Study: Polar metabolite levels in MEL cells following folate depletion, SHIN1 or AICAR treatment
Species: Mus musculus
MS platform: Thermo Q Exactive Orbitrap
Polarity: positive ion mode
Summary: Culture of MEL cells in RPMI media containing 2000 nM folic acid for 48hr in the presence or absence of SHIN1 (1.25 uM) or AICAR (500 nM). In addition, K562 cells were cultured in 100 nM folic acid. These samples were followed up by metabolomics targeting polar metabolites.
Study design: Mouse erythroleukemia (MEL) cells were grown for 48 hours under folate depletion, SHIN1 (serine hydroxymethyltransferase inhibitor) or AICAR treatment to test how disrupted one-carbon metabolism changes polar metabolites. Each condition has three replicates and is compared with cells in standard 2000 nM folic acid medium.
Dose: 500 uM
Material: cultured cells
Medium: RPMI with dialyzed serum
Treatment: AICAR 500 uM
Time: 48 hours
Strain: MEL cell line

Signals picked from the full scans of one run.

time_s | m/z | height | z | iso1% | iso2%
245 | 286.141 | 5.0e5 | - | - | -
245 | 141.102 | 4.9e5 | - | - | -
245 | 271.130 | 4.9e5 | - | - | -
245 | 219.124 | 4.9e5 | - | - | -
245 | 233.151 | 4.7e5 | - | - | -
245 | 123.092 | 4.7e5 | - | - | -
245 | 367.152 | 4.6e5 | - | - | -
245 | 230.104 | 4.5e5 | - | - | -
245 | 221.140 | 4.4e5 | - | - | -
245 | 256.130 | 4.3e5 | - | - | -
245 | 100.051 | 4.1e5 | - | - | -
245 | 164.119 | 4.0e5 | - | - | -
245 | 244.131 | 3.9e5 | - | - | -
245 | 173.083 | 3.8e5 | - | - | -
245 | 157.109 | 3.8e5 | - | - | -
245 | 288.157 | 3.8e5 | - | - | -
245 | 230.140 | 3.6e5 | - | - | -
245 | 264.145 | 3.6e5 | - | - | -
245 | 218.140 | 3.6e5 | - | - | -
245 | 248.151 | 3.5e5 | - | - | -
245 | 262.141 | 3.4e5 | - | - | -
245 | 302.136 | 3.4e5 | - | - | -
245 | 275.919 | 3.3e5 | - | - | -
245 | 130.061 | 3.3e5 | - | - | -
245 | 268.130 | 3.1e5 | - | - | -
245 | 172.061 | 3.0e5 | - | - | -
245 | 291.157 | 2.9e5 | - | - | -
245 | 154.134 | 2.9e5 | - | - | -
245 | 88.076 | 2.7e5 | - | - | -
245 | 272.162 | 2.7e5 | - | - | -
245 | 339.168 | 2.7e5 | - | - | -
245 | 276.146 | 2.6e5 | - | - | -
245 | 260.114 | 2.6e5 | - | - | -
245 | 301.141 | 2.6e5 | - | - | -
245 | 268.140 | 2.6e5 | - | - | -
245 | 100.076 | 2.6e5 | - | - | -
245 | 302.173 | 2.5e5 | - | - | -
245 | 269.151 | 2.4e5 | - | - | -
245 | 254.114 | 2.4e5 | - | - | -
245 | 266.025 | 2.4e5 | - | - | -
245 | 287.162 | 2.4e5 | - | - | -
246 | 96.068 | 8.2e5 | - | - | -
246 | 124.083 | 6.6e5 | - | - | -
246 | 115.050 | 6.3e5 | - | - | -
246 | 98.048 | 5.4e5 | - | - | -
246 | 99.068 | 5.1e5 | - | - | -
246 | 127.106 | 4.6e5 | - | - | -
246 | 191.129 | 4.1e5 | - | - | -
246 | 71.061 | 3.5e5 | - | - | -
246 | 168.096 | 3.4e5 | - | - | -
246 | 132.077 | 3.1e5 | - | - | -
247 | 206.083 | 8.0e5 | - | - | -
247 | 82.053 | 7.4e5 | - | - | -
247 | 216.106 | 6.5e5 | - | - | -
247 | 250.130 | 6.2e5 | - | - | -
247 | 348.093 | 6.1e5 | - | - | -
247 | 101.107 | 6.1e5 | - | - | -
247 | 203.093 | 4.5e5 | - | - | -
247 | 182.129 | 4.0e5 | - | - | -
247 | 169.097 | 3.6e5 | - | - | -
247 | 158.129 | 3.4e5 | - | - | -
247 | 117.102 | 3.3e5 | - | - | -
247 | 236.151 | 3.2e5 | - | - | -
247 | 283.064 | 3.0e5 | - | - | -
247 | 257.151 | 2.7e5 | - | - | -
247 | 296.098 | 2.5e5 | - | - | -
247 | 287.125 | 2.4e5 | - | - | -
247 | 273.109 | 2.4e5 | - | - | -
249 | 228.196 | 4.7e5 | - | - | -
249 | 72.044 | 3.9e5 | - | - | -
249 | 212.103 | 3.2e5 | - | - | -
249 | 242.114 | 2.9e5 | - | - | -
249 | 230.114 | 2.6e5 | - | - | -
250 | 112.051 | 1.1e6 | - | - | -
250 | 198.124 | 4.4e5 | - | - | -
250 | 266.125 | 3.1e5 | - | - | -
250 | 263.162 | 2.9e5 | - | - | -
250 | 316.152 | 2.9e5 | - | - | -
250 | 215.114 | 2.8e5 | - | - | -
250 | 762.592 | 2.7e5 | - | - | -
250 | 325.152 | 2.4e5 | - | - | -
252 | 87.052 | 1.5e6 | - | - | -
252 | 180.080 | 1.4e6 | - | - | -
252 | 238.093 | 2.4e5 | - | - | -
252 | 276.071 | 2.4e5 | - | - | -
253 | 126.055 | 3.0e5 | - | - | -
255 | 97.064 | 1.1e6 | - | - | -
255 | 124.092 | 7.1e5 | - | - | -
255 | 174.090 | 4.1e5 | - | - | -
255 | 150.086 | 3.8e5 | - | - | -
256 | 203.053 | 1.5e6 | - | - | -
256 | 120.056 | 6.7e5 | - | - | -
256 | 85.040 | 5.7e5 | - | - | -
256 | 163.060 | 4.8e5 | - | - | -
257 | 386.147 | 1.1e6 | 1 | 16 | -
257 | 181.071 | 8.5e5 | - | - | -
257 | 314.092 | 4.6e5 | - | - | -
257 | 367.140 | 4.3e5 | - | - | -
257 | 180.098 | 4.0e5 | - | - | -
257 | 307.027 | 3.6e5 | - | - | -
